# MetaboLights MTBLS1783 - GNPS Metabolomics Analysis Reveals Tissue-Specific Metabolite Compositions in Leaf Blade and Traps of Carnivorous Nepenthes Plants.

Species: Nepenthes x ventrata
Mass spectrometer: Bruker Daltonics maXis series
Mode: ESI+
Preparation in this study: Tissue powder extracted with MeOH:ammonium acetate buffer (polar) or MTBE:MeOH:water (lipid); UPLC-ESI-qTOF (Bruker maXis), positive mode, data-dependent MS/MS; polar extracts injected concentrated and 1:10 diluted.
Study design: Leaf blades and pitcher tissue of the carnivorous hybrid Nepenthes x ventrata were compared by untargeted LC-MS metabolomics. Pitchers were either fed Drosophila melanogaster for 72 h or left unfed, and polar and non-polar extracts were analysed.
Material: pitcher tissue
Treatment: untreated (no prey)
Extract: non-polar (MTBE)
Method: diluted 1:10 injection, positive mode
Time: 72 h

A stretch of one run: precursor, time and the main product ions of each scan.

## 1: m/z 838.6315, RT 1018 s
146.981 : 4; 157.123 : 5; 240.970 : 5; 373.089 : 5; 443.246 : 5; 535.289 : 6; 625.513 : 3; 676.531 : 3; 770.865 : 3; 790.580 : 3; 838.640 : 100

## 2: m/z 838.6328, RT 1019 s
59.061 : 7; 117.055 : 2; 226.955 : 6; 252.065 : 5; 362.931 : 8; 399.173 : 3; 501.316 : 3; 501.918 : 4; 575.501 : 3; 577.524 : 3; 600.498 : 4; 704.924 : 5; 838.640 : 100

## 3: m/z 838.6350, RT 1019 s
133.084 : 6; 191.107 : 5; 229.822 : 4; 240.987 : 3; 454.891 : 5; 500.693 : 3; 501.939 : 4; 502.332 : 3; 527.140 : 5; 592.756 : 3; 632.330 : 3; 655.549 : 3; 658.572 : 4; 659.583 : 5; 746.489 : 3; 838.641 : 100

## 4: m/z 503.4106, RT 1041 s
57.079 : 6; 71.096 : 5; 85.100 : 10; 95.086 : 5; 109.105 : 4; 145.028 : 28; 177.054 : 100; 178.060 : 15; 179.059 : 6; 195.065 : 25; 196.066 : 14; 206.086 : 5; 208.036 : 4

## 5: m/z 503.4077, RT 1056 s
57.071 : 9; 117.036 : 5; 145.028 : 21; 149.062 : 5; 177.054 : 100; 178.057 : 9; 195.065 : 54; 196.068 : 6

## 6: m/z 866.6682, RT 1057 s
47.073 : 9; 90.978 : 7; 99.079 : 10; 149.132 : 7; 174.224 : 6; 227.200 : 5; 235.131 : 9; 241.992 : 8; 242.929 : 7; 469.836 : 4; 544.785 : 5; 547.017 : 6; 547.386 : 5; 662.317 : 5; 686.598 : 5; 864.357 : 6; 866.671 : 100

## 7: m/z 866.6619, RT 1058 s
110.914 : 5; 355.210 : 7; 461.074 : 7; 484.868 : 6; 503.121 : 6; 589.076 : 5; 592.892 : 4; 866.673 : 100

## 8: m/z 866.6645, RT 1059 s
59.060 : 7; 127.079 : 6; 133.085 : 6; 158.966 : 5; 217.928 : 5; 226.952 : 8; 231.050 : 3; 244.156 : 5; 334.703 : 5; 605.547 : 3; 864.426 : 5; 866.672 : 100

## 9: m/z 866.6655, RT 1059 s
213.052 : 6; 244.996 : 4; 309.163 : 4; 390.999 : 5; 449.219 : 4; 454.904 : 5; 482.304 : 6; 528.289 : 4; 686.445 : 4; 686.610 : 4; 687.615 : 4; 864.665 : 6; 866.672 : 100

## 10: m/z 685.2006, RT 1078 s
73.048 : 64; 91.056 : 26; 109.103 : 20; 147.067 : 54; 207.032 : 35; 221.082 : 71; 222.086 : 22; 223.061 : 25; 225.043 : 41; 239.097 : 43; 266.999 : 32; 285.004 : 27; 296.102 : 21; 299.070 : 20; 341.017 : 31; 342.017 : 35; 355.069 : 100; 359.024 : 38; 429.088 : 57; 430.085 : 30; 431.088 : 25; 685.200 : 71

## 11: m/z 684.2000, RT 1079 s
73.046 : 100; 91.057 : 55; 147.065 : 64; 149.046 : 28; 167.057 : 23; 167.072 : 23; 207.029 : 36; 221.085 : 49; 222.083 : 31; 225.045 : 69; 239.097 : 23; 267.002 : 55; 281.049 : 28; 299.065 : 23; 341.020 : 53; 343.018 : 32; 355.069 : 58; 359.027 : 32; 429.087 : 66; 430.084 : 22; 431.090 : 32; 684.205 : 62

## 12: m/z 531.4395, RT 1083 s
64.978 : 6; 80.947 : 5; 81.878 : 5; 85.101 : 8; 105.000 : 7; 109.068 : 14; 145.027 : 14; 149.058 : 26; 149.100 : 6; 177.055 : 100; 178.059 : 6; 179.058 : 11; 188.901 : 9; 195.064 : 96; 240.065 : 6; 247.258 : 14; 249.144 : 7; 280.314 : 10; 339.276 : 7; 443.347 : 5; 463.765 : 4; 464.145 : 9
